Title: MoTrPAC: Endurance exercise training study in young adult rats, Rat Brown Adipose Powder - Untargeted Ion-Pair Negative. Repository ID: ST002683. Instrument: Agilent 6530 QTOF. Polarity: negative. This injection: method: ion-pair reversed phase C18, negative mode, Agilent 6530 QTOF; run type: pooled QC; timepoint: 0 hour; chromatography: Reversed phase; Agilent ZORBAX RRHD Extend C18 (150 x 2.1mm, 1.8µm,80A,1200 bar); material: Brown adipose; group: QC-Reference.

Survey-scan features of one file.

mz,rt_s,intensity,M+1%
423.031,151,6.0e3,-
441.006,151,6.0e3,-
407.068,151,3.9e3,-
505.034,151,3.7e3,-
523.008,151,3.6e3,-
382.983,151,3.5e3,-
200.057,151,2.6e3,-
458.927,151,2.6e3,-
436.074,151,2.3e3,-
587.026,151,2.3e3,-
347.047,151,2.2e3,-
230.870,151,1.9e3,-
412.934,152,3.7e3,-
483.054,152,3.5e3,-
443.002,152,3.1e3,-
632.957,152,3.0e3,-
531.981,152,2.6e3,-
613.979,152,2.1e3,-
456.930,152,2.1e3,-
464.986,152,2.1e3,-
554.969,152,2.0e3,-
592.938,153,4.4e3,-
387.026,153,4.1e3,-
396.875,153,3.7e3,-
616.923,153,3.5e3,-
680.960,153,2.7e3,-
652.924,153,2.6e3,-
300.009,153,2.5e3,-
540.980,153,2.2e3,-
802.970,153,1.9e3,-
639.972,153,1.9e3,-
620.999,154,5.5e3,-
510.935,154,4.3e3,-
720.976,154,3.8e3,-
714.958,154,3.5e3,-
640.967,154,3.4e3,-
435.965,154,3.3e3,-
738.952,154,3.1e3,-
518.952,154,2.9e3,-
512.935,154,2.4e3,-
452.918,154,2.2e3,-
634.952,154,2.1e3,-
708.882,154,2.0e3,-
517.964,154,2.0e3,-
550.951,154,2.0e3,-
416.978,155,6.0e3,-
505.000,155,5.0e3,-
545.015,155,5.0e3,-
598.957,155,4.1e3,46
656.953,155,3.9e3,-
732.932,155,3.4e3,-
734.919,155,2.9e3,42
636.878,155,2.9e3,52
531.917,155,2.7e3,-
796.960,155,2.5e3,-
564.986,155,2.3e3,-
644.986,155,2.3e3,-
816.928,155,2.3e3,-
536.907,155,2.3e3,-
710.884,155,2.2e3,-
740.939,155,2.0e3,-
762.961,155,1.9e3,-
232.869,156,5.8e3,-
562.987,156,4.9e3,-
511.952,156,4.5e3,-
658.940,156,3.9e3,35
532.923,156,3.7e3,-
550.887,156,3.0e3,-
614.921,156,3.0e3,-
552.884,156,2.8e3,-
634.886,156,2.5e3,-
690.911,156,2.5e3,-
698.934,156,2.4e3,-
173.013,156,2.3e3,-
798.947,156,2.2e3,-
693.922,156,2.1e3,-
274.918,156,1.9e3,-
654.841,156,1.9e3,-
638.973,157,7.2e3,-
576.939,157,4.5e3,58
529.922,157,3.7e3,-
554.872,157,3.5e3,48
374.926,157,3.2e3,-
703.002,157,2.8e3,-
593.952,157,2.6e3,-
514.955,157,2.6e3,-
696.923,157,2.5e3,-
628.875,157,2.4e3,-
632.888,157,2.4e3,-
460.911,157,2.3e3,-
349.938,157,2.3e3,-
618.914,157,2.1e3,-
530.909,157,1.9e3,-
605.911,157,1.9e3,-
296.900,158,4.5e3,-
267.934,158,4.4e3,-
580.985,158,4.1e3,-
368.922,158,4.0e3,-
314.872,158,3.3e3,-
472.865,158,3.3e3,-
650.930,158,2.9e3,-
528.902,158,2.9e3,-
662.987,158,2.8e3,-
674.941,158,2.6e3,-
614.984,158,2.5e3,-
716.949,158,2.2e3,56
572.837,158,2.2e3,-
270.942,158,2.2e3,-
428.932,158,2.0e3,-
496.934,158,1.9e3,-
498.982,159,6.2e3,-
574.950,159,5.0e3,-
534.921,159,3.1e3,-
352.946,159,3.0e3,-
436.949,159,2.4e3,-
611.921,159,2.1e3,-
627.014,159,2.1e3,-
694.911,159,2.0e3,-
454.894,159,2.0e3,-
378.903,160,4.4e3,-
447.921,160,3.0e3,-
452.924,160,2.2e3,-
478.879,160,2.0e3,-
492.948,161,3.4e3,-
494.935,161,2.8e3,-
574.829,161,2.3e3,-
450.921,162,2.7e3,-
610.907,162,2.3e3,-
432.955,165,2.6e3,-
358.962,165,2.1e3,-
438.971,166,2.3e3,-
256.996,167,2.1e3,-
982.004,170,2.9e3,-
338.999,170,2.6e3,-
174.992,170,2.1e3,-
238.970,171,2.0e3,-
421.001,172,1.9e3,-
450.926,178,2.1e3,-
469.028,179,2.5e3,-
327.004,180,4.5e3,-
409.007,181,3.6e3,20
211.064,181,3.0e3,-
502.967,181,2.0e3,-
369.053,182,3.7e3,-
451.056,182,2.1e3,-
287.050,183,4.6e3,-
307.019,183,2.4e3,-
329.001,183,1.9e3,-
305.022,184,7.0e3,-
376.921,187,1.9e3,-
378.904,189,2.3e3,-
656.947,191,2.0e3,-
370.918,192,2.3e3,-
632.956,192,2.0e3,-
296.096,193,3.1e3,-
374.924,193,2.4e3,-
552.885,193,2.2e3,-
458.925,193,1.9e3,-
532.923,194,3.1e3,-
540.973,194,2.3e3,-
452.918,194,2.3e3,-
516.955,195,5.7e3,-
638.972,195,2.8e3,-
554.874,195,2.4e3,-
522.971,195,2.4e3,-
434.951,196,5.5e3,-
334.977,197,3.6e3,-
490.833,197,2.1e3,-
449.913,197,2.1e3,-
340.994,198,5.7e3,-
492.945,198,3.5e3,-
674.943,198,2.4e3,-
531.917,198,2.3e3,-
210.922,198,2.1e3,-
572.837,198,2.0e3,-
534.923,199,2.7e3,-
618.920,199,2.2e3,-
422.997,202,6.6e3,-
176.988,204,2.3e3,-
234.865,205,2.6e3,-
370.922,206,2.3e3,-
680.959,206,2.1e3,-
214.859,206,2.0e3,-
512.937,207,2.0e3,-
612.907,208,2.1e3,-
550.892,208,2.0e3,-
251.974,209,2.6e3,-
522.964,209,2.0e3,-
354.942,210,1.9e3,-
534.921,211,2.9e3,-
202.987,211,2.2e3,-
353.962,211,2.1e3,-
611.922,211,2.1e3,-
349.938,212,2.5e3,-
636.880,213,1.9e3,-
118.926,214,3.9e3,-
159.940,214,2.4e3,-
201.957,214,2.2e3,-
540.973,214,2.0e3,-
347.946,215,3.8e3,-
440.968,215,3.3e3,-
610.909,215,2.4e3,-
258.990,215,2.0e3,-
447.921,216,3.2e3,-
552.886,216,2.5e3,-
234.866,216,2.4e3,-
656.949,216,2.2e3,-
470.883,216,2.0e3,-
471.935,216,1.9e3,-
616.927,217,3.1e3,-
429.949,218,3.7e3,-
390.859,218,3.2e3,-
422.931,218,2.2e3,-
415.978,218,2.0e3,-
605.910,218,2.0e3,-
529.923,219,3.6e3,-
558.957,219,2.5e3,-
289.883,219,2.2e3,-
622.973,219,2.1e3,-
658.939,219,2.0e3,-
349.076,220,4.2e3,-
443.035,220,3.1e3,-
517.964,220,2.2e3,-
692.916,220,2.2e3,-
390.964,220,2.0e3,-
446.906,220,1.9e3,-
267.934,221,4.1e3,-
425.062,221,3.1e3,-
507.064,221,2.1e3,-
406.991,221,2.0e3,-
491.963,221,1.9e3,-
199.851,222,2.9e3,-
436.108,223,3.9e3,-
385.010,223,2.5e3,-
425.992,223,2.2e3,-
320.098,225,7.0e3,-
414.127,225,3.9e3,30
359.045,225,3.2e3,-
700.047,225,2.6e3,56
336.063,225,2.6e3,-
250.986,225,2.2e3,-
722.028,225,2.1e3,-
168.027,226,6.9e3,-
353.028,226,6.4e3,31
183.971,226,5.0e3,-
151.063,226,3.3e3,-
215.961,226,2.7e3,-
516.047,226,2.7e3,-
214.988,226,2.4e3,-
707.064,226,2.2e3,-
725.034,226,1.9e3,48
372.998,226,1.9e3,-
346.010,227,8.1e3,38
349.019,227,6.4e3,28
371.001,227,5.8e3,-
515.045,227,4.3e3,-
261.986,227,3.9e3,-
500.081,227,3.6e3,-
522.063,227,3.3e3,-
537.027,227,2.9e3,50
448.944,227,2.8e3,-
102.056,227,2.6e3,-
723.031,227,1.9e3,-
337.062,228,5.6e3,-
258.980,228,2.5e3,-
540.037,228,2.5e3,-
244.014,229,3.2e3,-
366.998,229,2.2e3,-
285.964,229,2.1e3,-
501.977,230,2.0e3,-
982.993,231,5.8e3,-
957.968,231,5.1e3,-
966.000,231,4.8e3,-
1155.977,231,4.1e3,-
326.017,231,2.9e3,-
408.019,231,1.9e3,-
368.925,234,2.9e3,-
370.921,234,2.4e3,-
540.974,234,2.0e3,-
578.935,234,1.9e3,-
507.066,234,1.9e3,-
134.894,235,3.5e3,-
558.965,235,2.4e3,-
210.924,235,2.0e3,-
440.027,235,2.0e3,-
349.077,236,3.9e3,-
510.935,236,2.6e3,-
534.925,236,2.5e3,-
383.013,236,2.4e3,-
600.954,236,2.1e3,-
638.956,236,2.0e3,-
465.015,236,2.0e3,-
482.982,237,3.2e3,-
443.035,237,3.1e3,-
505.000,237,2.8e3,-
425.062,237,2.8e3,-
296.900,237,2.7e3,-
445.031,237,1.9e3,-
434.951,238,4.4e3,-
492.944,238,3.6e3,-
374.892,238,1.9e3,-
440.969,239,2.6e3,-
522.970,239,2.3e3,-
176.988,239,2.3e3,-
621.002,239,2.0e3,-
471.938,239,1.9e3,-
596.954,239,1.9e3,-
518.951,240,3.1e3,-
611.918,240,2.5e3,-
689.906,240,1.9e3,-
480.985,241,5.4e3,-
340.994,241,4.1e3,-
554.871,241,2.4e3,-
674.944,241,2.2e3,-
587.938,241,1.9e3,-
305.023,242,2.4e3,-
514.953,242,2.2e3,-
552.883,242,2.1e3,-
381.009,243,8.2e3,-
516.955,243,5.7e3,-
498.983,243,5.6e3,-
232.869,243,5.2e3,-
494.936,243,2.5e3,-
610.909,243,2.2e3,-
512.936,243,2.2e3,-
656.950,243,2.2e3,-
658.941,243,2.1e3,-
474.968,244,6.8e3,-
416.979,244,4.7e3,-
368.923,244,3.2e3,-
532.922,244,2.3e3,-
618.921,244,2.2e3,-
366.922,244,2.0e3,-
612.911,244,1.9e3,-
756.943,244,1.9e3,-
556.970,245,5.4e3,-
456.995,245,4.4e3,-
687.908,245,2.4e3,-
436.951,245,2.4e3,-
692.917,245,2.3e3,-
396.876,245,2.3e3,-
422.997,246,5.0e3,-
511.952,246,4.8e3,-
210.924,247,2.5e3,-
452.918,247,1.9e3,-
374.992,248,6.4e3,16
598.957,248,3.4e3,-
251.974,248,3.1e3,-
576.939,248,2.9e3,-
558.963,248,2.8e3,-
517.964,248,2.5e3,-
450.921,248,2.2e3,-
394.961,249,3.6e3,-
400.979,249,3.1e3,-
352.948,249,2.9e3,-
374.925,249,2.8e3,-
390.860,249,2.8e3,-
616.932,249,2.4e3,-
611.924,250,2.8e3,-
431.942,250,2.5e3,-
218.007,250,2.2e3,-
536.916,250,2.1e3,-
425.922,250,1.9e3,-
472.864,251,2.4e3,-
235.978,251,1.9e3,-
476.965,252,3.3e3,-
314.872,252,2.2e3,-
680.960,252,2.1e3,-
525.897,252,2.1e3,-
571.910,252,1.9e3,-
449.916,253,2.3e3,-
468.886,253,2.0e3,-
573.967,253,2.0e3,-
632.956,253,1.9e3,-
378.904,253,1.9e3,-
392.965,254,6.1e3,-
638.971,254,3.1e3,-
550.889,254,2.7e3,-
538.998,254,2.6e3,-
531.920,254,2.6e3,-
592.938,254,2.5e3,-
650.927,254,2.2e3,-
613.918,254,1.9e3,-
316.979,255,6.4e3,-
574.950,255,3.9e3,-
605.910,255,2.3e3,-
429.949,256,5.7e3,20
463.012,256,4.4e3,-
580.985,256,3.0e3,-
593.951,256,2.8e3,-
534.923,256,2.7e3,-
199.851,260,4.2e3,-
282.084,260,2.7e3,-
132.030,261,5.5e3,-
201.960,261,2.1e3,-
317.981,261,1.9e3,-
312.000,261,1.9e3,-
229.998,262,4.9e3,-
287.049,262,3.0e3,-
303.014,262,2.9e3,-
